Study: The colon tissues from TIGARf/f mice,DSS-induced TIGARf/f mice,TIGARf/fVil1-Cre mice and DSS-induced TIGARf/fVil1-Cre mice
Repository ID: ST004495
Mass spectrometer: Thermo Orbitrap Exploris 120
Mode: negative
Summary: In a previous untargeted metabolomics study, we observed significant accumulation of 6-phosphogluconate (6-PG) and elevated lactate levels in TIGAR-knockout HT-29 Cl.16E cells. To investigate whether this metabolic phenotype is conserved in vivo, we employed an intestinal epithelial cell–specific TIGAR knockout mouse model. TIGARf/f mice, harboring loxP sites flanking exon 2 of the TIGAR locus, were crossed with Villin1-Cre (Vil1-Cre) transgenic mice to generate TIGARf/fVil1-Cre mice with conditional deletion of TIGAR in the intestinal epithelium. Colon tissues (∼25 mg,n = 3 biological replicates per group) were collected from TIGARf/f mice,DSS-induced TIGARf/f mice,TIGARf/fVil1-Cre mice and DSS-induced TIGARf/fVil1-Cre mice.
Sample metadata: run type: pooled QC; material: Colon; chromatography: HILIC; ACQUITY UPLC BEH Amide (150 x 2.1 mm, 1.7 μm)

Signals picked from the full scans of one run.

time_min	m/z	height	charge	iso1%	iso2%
7.33	741.078	2.1e5	1	26	6
7.33	390.992	1.8e5	1	11	14
7.33	904.101	1.6e5	1	32	15
7.33	910.114	1.2e5	1	37	8
7.33	773.026	9.1e4	1	23	21
7.33	691.100	8.1e4	1	25	-
7.33	888.131	7.7e4	1	35	7
7.33	948.069	5.5e4	1	30	15
7.33	745.031	5.0e4	1	25	68
7.33	936.046	4.9e4	1	33	55
7.33	866.149	3.5e4	1	33	-
7.33	506.084	3.3e4	1	46	28
7.33	675.133	3.2e4	-	-	-
7.33	789.000	2.6e4	1	36	23
7.33	575.997	2.5e4	-	-	-
7.33	715.983	2.5e4	-	-	-
7.33	640.074	2.3e4	-	-	-
7.33	1038.076	2.3e4	-	-	-
7.33	430.050	2.2e4	-	-	-
7.33	524.967	1.9e4	-	-	-
7.34	422.041	3.6e4	-	-	-
7.34	556.012	2.1e4	-	-	-
7.35	459.996	1.8e5	1	13	-
7.35	651.013	1.7e5	1	20	12
7.35	635.039	1.5e5	1	17	12
7.35	629.030	1.4e5	1	20	11
7.35	613.057	1.3e5	1	20	7
7.35	820.047	1.2e5	1	28	13
7.35	666.987	8.0e4	1	20	20
7.35	836.019	7.9e4	1	28	22
7.35	842.030	7.3e4	1	28	18
7.35	804.074	7.3e4	1	25	12
7.35	645.002	7.2e4	-	-	-
7.35	475.970	5.5e4	-	-	-
7.35	1011.063	5.5e4	1	35	16
7.35	858.004	4.5e4	1	31	21
7.35	1027.036	4.2e4	1	28	26
7.35	607.040	3.6e4	-	-	-
7.35	469.160	3.5e4	1	19	-
7.35	798.060	3.5e4	-	-	-
7.35	814.033	3.3e4	-	-	-
7.35	1005.049	3.2e4	-	-	-
7.35	989.077	3.2e4	1	26	-
7.35	496.160	3.1e4	-	-	-
7.35	577.996	3.1e4	-	-	-
7.35	556.049	3.0e4	-	-	-
7.35	438.004	3.0e4	-	-	-
7.35	851.992	2.6e4	1	32	45
7.35	623.014	2.4e4	-	-	-
7.36	826.056	5.5e4	1	22	21
7.36	735.991	3.9e4	1	19	-
7.36	623.995	3.1e4	-	-	-
7.36	714.008	3.1e4	-	-	-
7.36	751.965	3.0e4	-	-	-
7.36	720.017	3.0e4	1	19	-
7.36	417.003	2.9e4	-	-	-
7.36	995.091	2.7e4	1	30	-
7.36	435.030	2.7e4	-	-	-
7.36	593.971	2.6e4	-	-	-
7.36	729.980	2.6e4	-	-	-
7.36	920.996	2.5e4	-	-	-
7.36	905.025	2.3e4	-	-	-
7.36	1033.045	2.0e4	1	43	34
7.37	441.047	6.4e4	1	13	-
7.37	498.355	5.1e4	-	-	-
7.37	457.021	3.8e4	1	17	-
7.37	608.021	2.7e4	-	-	-
7.37	927.009	2.6e4	-	-	-
7.37	942.983	2.3e4	-	-	-
7.37	632.065	2.2e4	-	-	-
7.37	648.040	2.2e4	-	-	-
7.37	517.033	1.9e4	-	-	-
7.38	523.050	3.5e4	-	-	-
7.38	539.025	2.8e4	-	-	-
7.38	414.037	5.0e4	-	-	-
7.38	408.020	2.5e4	-	-	-
7.39	490.023	2.2e4	-	-	-
7.40	464.055	5.6e4	1	15	-
7.40	442.073	4.5e4	1	15	-
7.40	549.033	2.1e4	1	17	-
7.40	570.077	2.5e4	1	21	-
7.41	587.091	1.0e5	1	17	5
7.41	569.081	4.1e4	-	-	-
7.42	496.040	2.8e4	-	-	-
7.43	410.987	3.0e4	-	-	-
7.44	463.012	3.4e4	1	14	-
7.47	445.131	2.4e4	1	14	-
7.47	430.007	2.8e4	1	12	-
7.47	445.981	2.0e4	-	-	-
7.48	400.021	4.4e4	-	-	-
7.48	497.997	2.3e4	-	-	-
7.48	495.019	2.3e4	-	-	-
7.48	607.011	2.1e4	-	-	-
7.48	500.049	2.0e4	-	-	-
7.48	413.016	3.6e4	1	13	-
7.48	394.005	2.5e4	-	-	-
7.48	476.007	2.2e4	1	24	-
7.48	753.188	2.1e4	1	29	-
7.48	508.014	4.4e4	-	-	-
7.48	586.982	3.3e4	1	35	16
